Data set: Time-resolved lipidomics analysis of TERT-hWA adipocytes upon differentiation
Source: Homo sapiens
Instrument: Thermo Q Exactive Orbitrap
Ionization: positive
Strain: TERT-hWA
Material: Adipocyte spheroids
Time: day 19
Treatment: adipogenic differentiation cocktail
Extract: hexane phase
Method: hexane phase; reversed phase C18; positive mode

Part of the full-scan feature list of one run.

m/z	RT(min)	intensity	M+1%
414.7763	34.16	7.5e3	-
447.2839	34.21	8.2e3	-
265.1440	34.21	8.1e3	-
389.1676	34.21	8.0e3	-
298.2230	34.21	7.9e3	-
273.1087	34.21	7.6e3	-
390.2496	34.25	9.6e3	-
347.8994	34.25	7.9e3	-
294.2070	34.30	9.6e3	-
355.8491	34.30	7.8e3	-
535.3367	34.34	1.1e4	-
366.2496	34.34	9.1e3	-
436.7586	34.39	9.2e3	-
403.9033	34.39	8.4e3	-
609.3810	34.43	1.2e4	-
618.7718	34.43	8.3e3	-
379.2519	34.43	7.9e3	-
388.3430	34.48	9.4e3	-
302.2695	34.52	9.3e3	-
391.9196	34.57	1.0e4	-
404.2655	34.57	9.5e3	-
337.8905	34.61	9.4e3	-
283.1494	34.66	9.9e3	-
420.2606	34.66	8.4e3	-
287.2008	34.75	8.6e3	-
388.2700	34.75	7.7e3	-
302.9218	34.80	1.0e4	-
298.2465	34.80	8.5e3	-
